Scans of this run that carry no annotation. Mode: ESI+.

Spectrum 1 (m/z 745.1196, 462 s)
40.960 13
70.066 13
86.097 13
136.068 13
184.083 100
188.896 7
189.969 7
191.812 7
193.216 7
197.204 7
205.187 7
268.737 7
272.900 7
274.174 7
274.956 7
276.146 7
287.277 7
292.889 7
297.761 7
307.141 7
314.111 7
315.255 7
368.144 13
429.047 20
622.079 20
623.071 39
647.165 13
708.109 13

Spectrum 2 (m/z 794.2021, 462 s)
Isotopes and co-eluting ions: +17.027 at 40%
62.901 10
70.065 16
104.113 10
184.086 16
199.184 5
201.161 5
206.977 5
291.988 5
294.274 5
295.819 5
297.174 5
299.972 5
302.684 5
307.360 5
323.126 5
332.147 5
334.183 5
336.920 5
348.151 5
367.155 100
446.088 10
449.764 10
618.331 5
621.907 10
644.358 10
662.912 10
737.843 10
756.211 10

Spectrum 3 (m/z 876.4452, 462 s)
86.099 1
143.126 1
159.096 1
184.073 1
227.969 1
228.192 1
229.061 1
229.766 1
239.163 1
319.886 1
367.155 1
391.204 1
400.032 1
427.288 1
428.058 1
436.053 1
440.401 1
442.217 1
443.365 1
448.921 1
455.277 1
455.679 1
494.701 1
598.334 1
818.192 1
858.419 3
859.420 5
876.449 100

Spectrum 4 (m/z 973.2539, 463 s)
123.968 10
184.081 10
350.194 5
352.364 5
354.684 5
357.365 5
367.150 15
371.143 5
373.894 5
374.187 10
375.175 5
392.022 5
392.242 5
393.743 10
394.991 5
395.273 5
400.417 5
401.666 5
545.085 15
550.232 26
616.906 10
627.351 21
649.147 21
666.154 100
850.151 10
876.445 47
956.240 10
973.263 43

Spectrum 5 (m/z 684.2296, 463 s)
70.067 14
72.082 14
73.049 14
163.055 14
184.078 27
206.069 14
221.091 27
232.153 7
246.916 7
247.738 7
252.135 7
253.800 7
257.855 7
260.207 7
281.067 14
341.034 48
349.084 14
355.089 44
363.003 14
429.105 100
462.064 14
480.096 14
537.645 14
555.141 27
565.807 14
570.608 14
609.159 14
643.426 14

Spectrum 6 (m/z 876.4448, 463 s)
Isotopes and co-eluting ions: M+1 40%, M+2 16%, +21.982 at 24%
70.067 1
72.082 1
86.100 1
136.088 1
184.082 1
257.140 1
292.089 1
322.992 1
353.222 1
359.989 1
367.160 1
374.143 1
374.744 1
388.739 1
416.724 1
445.904 1
462.701 1
466.406 1
536.105 1
557.318 1
565.530 1
580.293 1
660.868 1
679.341 1
709.384 1
858.455 2
859.411 8
876.440 100

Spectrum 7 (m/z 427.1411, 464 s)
72.083 3
86.100 11
104.112 3
244.049 100
350.038 16
368.046 15
409.113 7

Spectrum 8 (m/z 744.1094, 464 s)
70.069 23
72.083 9
86.101 9
97.031 6
104.112 6
136.066 31
157.109 6
184.088 12
199.119 6
209.109 9
218.990 6
232.095 15
244.047 59
266.156 12
350.033 26
367.144 9
368.046 23
409.110 12
410.038 9
428.046 21
508.023 33
524.075 37
565.276 9
604.050 54
615.182 12
622.071 100
646.156 12
744.104 15

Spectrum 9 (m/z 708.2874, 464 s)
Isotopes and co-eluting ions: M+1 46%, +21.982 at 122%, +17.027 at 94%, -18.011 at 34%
70.069 3
84.045 2
86.101 3
104.112 3
126.056 7
136.079 3
138.057 6
144.069 2
145.056 2
163.066 8
168.069 7
184.076 8
186.088 6
204.091 100
222.108 50
308.111 2
366.156 16
367.143 4
384.169 26
389.141 3
501.814 2
507.066 2
528.213 6
546.209 7
568.042 2
610.068 3
663.471 3
690.267 7

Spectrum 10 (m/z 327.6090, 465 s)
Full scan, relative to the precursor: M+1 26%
74.008 22
76.043 15
84.046 100
86.098 15
98.987 15
102.056 15
107.999 15
130.054 56
131.059 7
131.997 7
140.017 15
142.039 15
154.915 7
163.032 7
170.028 15
171.085 91
171.994 7
174.011 7
177.037 30
178.033 7
179.066 7
202.006 15
214.128 15
224.251 22
231.051 15
235.038 15
243.057 22
245.073 15

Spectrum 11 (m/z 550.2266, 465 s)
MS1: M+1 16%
86.098 2
104.110 50
130.056 2
171.083 2
177.042 8
184.082 41
206.061 2
231.051 2
243.053 3
245.060 3
275.021 2
287.185 2
306.080 2
307.175 2
367.154 100
393.034 2
421.113 5
475.120 2

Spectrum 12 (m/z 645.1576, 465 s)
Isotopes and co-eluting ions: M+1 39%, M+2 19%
56.921 6
70.065 6
72.082 6
104.119 6
111.841 6
114.953 6
177.042 6
179.054 12
184.080 17
199.083 6
204.095 6
209.013 12
222.032 6
231.043 6
242.129 6
242.996 6
245.077 6
257.086 12
265.067 6
367.162 43
387.061 100
441.079 29
498.069 12
516.107 71
570.124 23
598.340 12
627.142 32
645.156 87

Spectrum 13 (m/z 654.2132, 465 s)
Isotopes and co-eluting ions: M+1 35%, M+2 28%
128.130 4
171.081 12
184.086 7
209.094 2
211.031 4
221.915 2
226.811 2
331.314 4
355.083 7
381.104 4
387.050 4
421.107 7
433.105 9
484.147 4
487.117 7
508.140 4
516.091 9
525.172 26
534.163 4
538.642 4
550.158 7
562.156 11
570.104 4
619.179 4
636.202 9
637.195 14
645.145 4
654.211 100

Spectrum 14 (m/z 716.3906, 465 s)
87.053 4
135.111 4
171.078 4
184.078 8
199.114 4
218.886 4
256.777 4
276.159 8
349.124 4
355.073 4
360.386 4
367.138 4
368.831 4
377.196 4
408.207 4
409.110 4
421.113 8
433.114 4
446.657 4
454.215 4
463.369 4
476.291 4
480.518 4
484.067 4
525.146 8
654.211 25
680.854 8
716.400 100

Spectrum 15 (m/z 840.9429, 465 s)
70.073 7
72.082 7
126.064 3
133.067 3
154.019 3
157.102 3
159.101 3
184.084 7
205.084 3
206.001 7
246.097 3
282.057 3
288.361 3
340.170 3
367.189 7
429.139 3
431.212 3
478.087 3
483.999 3
587.301 7
623.045 7
685.074 7
716.389 10
716.889 7
743.004 7
832.422 7
832.912 7
840.946 100

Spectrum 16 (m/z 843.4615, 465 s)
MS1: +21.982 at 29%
70.069 6
116.075 3
117.054 3
155.090 3
184.080 8
233.137 2
266.158 3
325.018 2
332.938 2
343.936 2
355.168 3
367.143 5
368.157 3
468.262 3
513.852 3
568.333 3
588.798 3
590.220 3
600.301 3
609.315 3
654.341 3
726.918 3
747.339 3
777.940 5
778.441 5
840.954 9
841.447 6
843.466 100

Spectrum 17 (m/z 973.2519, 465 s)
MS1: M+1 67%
70.067 7
136.078 7
184.074 7
204.097 7
223.081 7
258.160 4
262.056 4
266.199 4
367.146 7
373.206 7
382.392 7
470.259 7
508.267 7
521.231 7
527.045 7
550.293 7
585.277 7
649.142 20
649.360 7
666.153 100
838.454 11
843.450 23
843.797 18
844.116 11
875.233 7
884.508 11
924.485 7
956.220 25

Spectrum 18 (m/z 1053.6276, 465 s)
122.853 4
184.082 8
367.152 6
373.208 4
429.093 2
436.704 2
505.312 4
605.391 4
633.370 4
666.160 4
739.384 4
746.482 6
747.446 8
803.440 4
879.183 4
956.211 4
973.209 6
973.546 4
1011.341 6
1011.851 6
1012.087 4
1025.851 8
1026.098 6
1026.359 6
1050.219 6
1050.420 4
1050.616 4
1053.624 100

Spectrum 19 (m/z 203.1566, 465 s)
46.067 4
57.047 6
70.067 100
71.062 27
72.082 4
86.098 10
88.092 12
101.100 4
104.113 4
115.093 4
116.075 16
118.922 6
125.006 6
126.108 4
127.092 4
138.969 4
158.138 8
162.953 9

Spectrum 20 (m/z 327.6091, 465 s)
70.066 15
74.009 15
76.043 9
84.047 100
88.087 6
112.042 9
114.058 3
116.068 3
126.061 3
129.064 3
130.052 75
130.974 3
131.994 3
140.024 6
142.035 15
171.085 40
177.039 15
179.051 6
185.050 6
208.995 6
214.132 9
227.055 6
231.052 9
235.023 12
243.049 15
244.058 6
245.064 12
257.093 6

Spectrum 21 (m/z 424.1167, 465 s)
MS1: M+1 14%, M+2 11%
84.050 8
85.014 4
97.031 4
98.036 4
104.109 4
114.012 4
116.024 4
130.054 8
156.016 24
162.030 6
174.026 11
190.023 8
192.041 90
206.061 6
213.041 6
214.023 65
231.054 8
232.040 22
241.033 20
259.050 100
260.031 19
277.052 14
278.045 6
295.067 22
297.062 6
304.033 8
349.077 17
364.904 6

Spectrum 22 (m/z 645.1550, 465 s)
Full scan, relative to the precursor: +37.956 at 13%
179.053 13
184.077 13
192.043 19
199.075 13
209.011 13
214.027 13
230.021 6
231.045 6
238.001 6
241.037 6
242.992 6
245.084 6
256.057 6
257.095 13
259.048 19
260.038 13
267.007 6
272.730 6
349.095 13
367.157 13
387.067 100
408.193 13
441.080 19
498.104 13
516.104 75
570.135 19
627.154 25
645.160 93

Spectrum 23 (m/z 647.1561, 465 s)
54.017 20
70.062 20
115.104 20
148.011 20
179.053 20
184.078 40
185.081 20
216.826 20
222.043 20
231.032 20
245.066 20
259.105 20
275.739 20
288.060 20
324.158 20
328.091 20
340.323 20
341.210 20
348.090 20
367.165 20
387.051 60
389.066 60
408.017 20
429.224 20
443.068 40
516.107 60
518.098 100
645.160 80

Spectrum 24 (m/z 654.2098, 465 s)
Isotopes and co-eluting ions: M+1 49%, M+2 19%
130.056 3
154.049 3
171.078 11
177.035 3
184.077 3
211.032 3
243.055 3
288.070 3
306.090 3
349.121 3
355.089 10
358.069 4
381.104 4
409.093 3
421.108 4
433.100 3
484.135 7
487.127 4
508.125 4
525.166 33
534.157 6
550.145 10
562.146 20
595.175 4
619.158 4
636.214 7
637.182 17
654.205 100

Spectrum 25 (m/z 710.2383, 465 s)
70.070 33
104.107 33
148.004 33
156.058 17
171.080 17
184.077 17
186.896 17
202.064 17
206.066 17
217.135 17
227.108 17
231.047 33
309.923 17
355.094 33
389.127 66
421.093 33
484.142 33
525.172 50
534.170 33
550.142 33
562.139 33
581.201 50
595.330 33
637.182 33
644.707 33
654.201 100
692.245 50
710.234 90

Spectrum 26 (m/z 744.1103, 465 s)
55.055 24
70.070 24
120.081 24
136.070 24
184.078 12
188.855 24
215.054 12
232.091 36
235.089 12
245.088 12
249.038 12
265.120 24
266.163 24
268.235 12
285.949 12
294.192 24
297.171 12
300.166 12
312.061 24
353.190 24
428.052 24
490.019 24
508.033 47
588.788 24
604.044 77
605.274 24
622.075 100
710.242 47

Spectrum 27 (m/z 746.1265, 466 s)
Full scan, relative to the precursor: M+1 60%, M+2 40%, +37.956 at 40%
70.066 25
72.084 17
136.066 17
141.072 8
153.186 8
175.191 8
189.170 8
204.031 8
217.141 8
222.089 8
271.175 8
276.073 8
302.046 17
303.337 8
320.066 8
335.019 8
349.197 8
350.028 8
356.205 8
396.254 8
400.025 8
400.979 8
428.052 25
508.014 17
510.030 8
594.041 17
604.047 25
729.092 100

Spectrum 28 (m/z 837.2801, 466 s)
70.070 25
136.084 16
156.082 8
181.074 8
184.075 100
189.981 8
201.111 8
206.061 8
212.113 8
214.105 8
256.163 8
266.158 16
281.126 8
297.164 8
311.183 8
323.179 8
338.169 8
340.183 8
342.143 8
346.113 8
449.222 8
504.210 8
505.217 8
534.927 8
537.410 8
554.273 8
556.741 8
642.845 16

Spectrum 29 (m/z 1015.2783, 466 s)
184.080 75
210.067 50
226.173 50
284.167 25
367.157 50
454.165 25
454.428 25
466.977 25
467.226 25
504.772 25
553.311 25
557.338 25
569.001 50
577.291 50
690.201 25
702.339 25
703.945 25
705.881 25
755.391 50
756.639 25
761.347 25
852.524 75
853.000 100
853.501 50
930.560 50
931.053 50
1007.565 50
1015.288 100

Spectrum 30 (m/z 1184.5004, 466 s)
161.205 17
184.080 26
227.095 9
288.798 9
289.709 9
323.735 9
344.160 9
351.062 9
361.441 9
367.149 17
396.313 9
548.617 9
675.165 17
834.419 17
992.167 17
1006.739 9
1006.958 9
1013.153 9
1015.153 9
1015.288 66
1015.445 71
1015.597 35
1015.736 43
1015.875 17
1016.004 26
1045.985 17
1080.804 17
1184.501 100

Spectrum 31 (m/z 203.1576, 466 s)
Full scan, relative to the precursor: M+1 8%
46.066 10
70.066 100
71.062 33
72.083 4
86.097 6
88.089 10
116.072 14
158.134 7
162.953 6

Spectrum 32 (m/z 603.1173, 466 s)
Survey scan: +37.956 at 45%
70.066 8
71.073 3
97.031 100
116.075 3
123.063 8
136.065 38
137.072 3
180.092 3
184.080 5
193.059 3
214.132 3
222.039 3
232.095 6
250.104 3
328.117 5
329.031 3
348.077 6
367.165 5
407.239 3
408.238 3
409.255 6
427.006 15
428.046 22
436.091 3
456.153 3
506.061 3
524.065 11
542.086 10

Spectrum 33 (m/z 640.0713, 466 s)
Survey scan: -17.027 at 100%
70.066 12
97.032 12
136.065 31
184.080 12
206.066 12
232.093 31
241.090 6
262.926 12
348.101 12
357.142 12
367.147 12
383.055 6
388.202 6
388.792 6
389.158 6
389.837 6
390.231 6
391.866 6
428.055 100
444.104 25
466.005 12
508.023 25
524.065 31
542.083 42
555.035 12
570.974 12
604.040 25
604.676 12

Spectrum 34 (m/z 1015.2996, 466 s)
86.098 37
104.113 25
109.103 25
167.831 25
184.082 81
197.764 25
268.173 25
333.954 25
345.047 25
354.761 25
367.157 25
395.460 25
428.052 25
434.903 25
454.246 25
484.757 25
489.904 25
555.286 25
561.180 25
568.676 25
569.014 25
852.495 100
853.017 72
902.531 37
930.560 50
931.044 50
931.546 50
980.074 37

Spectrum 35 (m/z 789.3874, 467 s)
70.065 30
123.146 15
145.056 15
163.071 15
184.077 23
325.128 23
421.252 8
423.702 8
424.779 8
424.906 8
425.973 8
426.855 8
428.270 8
429.097 8
434.139 8
436.241 8
438.828 8
440.838 8
454.255 8
456.811 8
462.212 8
463.700 8
514.127 15
613.671 15
664.400 15
683.833 15
771.366 23
789.398 100

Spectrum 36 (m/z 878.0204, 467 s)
70.069 15
72.081 42
86.097 43
101.073 12
136.081 12
184.077 15
217.139 12
245.139 12
373.201 21
520.270 15
573.843 32
633.375 21
689.394 15
703.927 12
717.922 100
718.431 39
718.921 15
746.446 39
747.475 15
767.055 12
767.452 15
767.974 21
799.733 23
803.489 15
817.500 18
845.772 19
875.347 34
878.014 15

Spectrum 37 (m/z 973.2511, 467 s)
72.084 12
86.100 8
184.084 21
185.087 8
204.095 8
316.159 8
367.139 8
373.190 8
438.331 8
493.036 8
516.772 8
527.239 8
532.976 8
536.463 8
609.167 12
646.689 8
649.118 17
666.154 36
886.526 12
933.302 17
933.539 21
933.809 12
938.220 12
956.244 100
958.079 17
958.322 21
958.562 17
973.242 61

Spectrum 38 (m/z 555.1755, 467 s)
76.020 33
161.073 33
169.101 33
177.043 33
178.950 67
184.090 33
199.069 33
211.028 33
215.050 33
220.275 33
227.070 33
229.142 33
231.048 67
232.136 33
251.729 33
277.001 33
297.087 67
311.305 33
322.059 33
323.030 33
366.108 33
399.194 33
408.119 33
409.111 67
417.293 33
425.483 33
426.135 100
538.135 67

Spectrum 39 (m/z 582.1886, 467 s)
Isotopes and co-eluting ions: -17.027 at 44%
99.063 34
131.053 17
138.843 17
146.074 17
162.018 17
172.175 17
177.035 17
179.015 17
184.083 34
199.085 17
209.075 17
211.026 34
231.056 17
235.034 17
258.061 34
288.075 34
297.075 17
300.325 17
304.671 17
355.095 100
426.124 34
436.106 67
453.136 84
466.127 34
484.130 50
490.135 50
547.144 34
565.156 84

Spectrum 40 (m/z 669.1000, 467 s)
42.058 8
104.125 8
111.860 8
140.835 8
145.056 8
153.930 8
157.967 8
163.066 8
167.142 15
184.079 15
245.210 8
266.950 15
282.013 8
284.117 8
301.000 15
305.063 8
310.715 8
311.702 8
312.897 8
320.955 23
351.036 8
355.100 8
358.373 15
396.003 15
533.054 15
594.079 23
651.139 15
669.095 100

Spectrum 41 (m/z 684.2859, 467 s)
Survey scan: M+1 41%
85.030 8
127.047 5
135.073 3
136.081 5
145.054 29
147.042 3
163.066 34
165.021 3
184.075 3
187.960 3
200.124 3
207.009 3
220.006 3
224.031 3
233.855 3
247.079 3
289.104 5
309.275 3
317.911 3
324.125 3
325.125 100
341.034 3
355.084 5
376.272 3
429.099 8
487.187 5
669.114 5
669.375 5

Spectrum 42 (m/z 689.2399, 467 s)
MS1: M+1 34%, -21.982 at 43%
145.054 6
148.074 3
163.070 6
184.090 3
185.073 3
192.919 3
194.045 3
203.921 3
205.961 3
208.839 3
220.110 3
261.079 3
262.054 3
265.865 3
282.192 3
284.060 3
291.112 3
293.111 3
308.105 3
325.120 15
344.372 3
348.927 3
349.059 3
364.121 3
366.122 3
388.044 6
672.284 6
689.250 100

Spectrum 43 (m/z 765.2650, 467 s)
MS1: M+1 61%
179.015 13
184.084 100
221.008 13
222.029 26
231.099 13
235.924 13
266.161 13
284.117 13
292.272 13
325.120 13
350.178 13
378.454 13
391.037 13
400.791 13
406.188 13
408.921 13
418.169 13
527.804 26
542.116 13
554.304 13
555.287 13
560.176 13
562.197 39
566.085 13
582.188 13
583.321 13
585.135 13
689.246 65

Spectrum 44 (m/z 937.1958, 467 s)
183.157 6
184.081 6
184.867 6
199.083 6
199.212 6
205.105 13
206.754 6
222.012 6
228.819 6
239.091 6
241.035 6
248.741 6
249.045 6
264.138 6
268.113 6
274.092 6
333.095 6
402.323 6
455.382 6
470.248 6
472.393 6
497.189 6
613.723 6
624.409 6
734.122 100
747.394 13
765.254 19
937.205 51

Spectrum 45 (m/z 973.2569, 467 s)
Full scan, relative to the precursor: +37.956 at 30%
128.162 21
174.121 11
184.079 32
185.096 11
203.121 11
228.812 11
300.159 11
427.878 11
447.178 11
476.761 11
496.972 11
504.779 11
547.292 11
558.358 11
564.936 21
609.156 21
658.854 11
666.158 42
678.866 11
683.374 21
722.323 11
869.933 21
925.419 21
937.063 21
937.545 21
956.227 100
964.558 21
973.268 32

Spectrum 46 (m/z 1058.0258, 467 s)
82.941 3
181.928 3
184.081 6
367.155 3
415.409 3
440.540 3
443.847 3
451.244 3
582.419 3
629.691 3
633.357 3
666.158 3
713.080 3
746.476 4
761.484 3
954.024 3
956.218 3
970.543 3
973.079 3
973.320 4
973.513 4
994.497 3
1054.238 3
1054.434 5
1054.630 5
1054.822 5
1055.032 3
1058.020 100

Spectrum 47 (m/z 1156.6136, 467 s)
63.902 6
184.075 11
343.205 6
367.152 11
470.275 6
566.279 3
575.568 3
587.367 3
590.116 3
590.345 3
591.072 3
593.264 3
593.761 3
594.415 3
595.378 3
595.786 3
597.795 3
600.440 3
1009.721 6
1054.443 8
1057.828 6
1058.020 65
1058.230 100
1058.427 41
1058.637 11
1058.829 6
1136.154 6
1156.610 66

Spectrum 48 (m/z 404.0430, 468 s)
94.044 15
95.023 15
97.031 15
103.063 15
112.054 100
130.055 15
136.880 15
140.994 15
152.875 15
184.086 31
188.118 15
217.039 15
223.129 31
223.757 15
224.043 31
224.171 15
224.974 15
225.894 31
226.084 31
226.287 31
226.968 15
279.288 15
282.709 15
308.030 15
326.908 15
340.418 15
346.011 15
353.258 15

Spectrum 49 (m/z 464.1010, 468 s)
136.065 3
234.071 5
252.081 100
464.107 3

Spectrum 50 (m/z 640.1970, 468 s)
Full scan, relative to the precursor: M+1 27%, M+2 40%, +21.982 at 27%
136.068 27
145.057 18
148.065 9
157.068 9
163.069 18
177.042 27
184.074 18
187.099 9
191.852 9
192.064 9
206.063 9
232.086 18
252.079 100
348.079 18
355.086 36
421.089 27
428.054 48
484.138 18
494.137 18
508.038 18
511.153 18
524.087 18
542.088 27
548.116 18
604.049 18
613.195 18
623.168 45
640.189 45

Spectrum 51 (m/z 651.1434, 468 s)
71.051 4
74.091 4
82.934 4
98.056 4
156.017 4
166.167 4
184.074 4
202.220 4
206.788 4
208.785 4
214.753 4
218.160 4
225.260 4
228.933 4
245.253 4
252.128 4
258.799 4
271.017 4
287.197 4
312.068 4
318.772 4
321.027 4
321.188 4
328.987 4
522.103 13
633.115 8
640.203 13
651.134 100

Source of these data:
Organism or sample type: Homo sapiens
Mass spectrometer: ABI Sciex 6600 TripleTOF
Material: breast cancer cells
Genotype: YEATS8 knockdown
Strain: MCF-7
Sample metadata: sample source: MCF-7 cell; chromatography: Reversed phase; ACQUITY UPLC BEH Amide (100 x 2.1mm,1.7um)
Study: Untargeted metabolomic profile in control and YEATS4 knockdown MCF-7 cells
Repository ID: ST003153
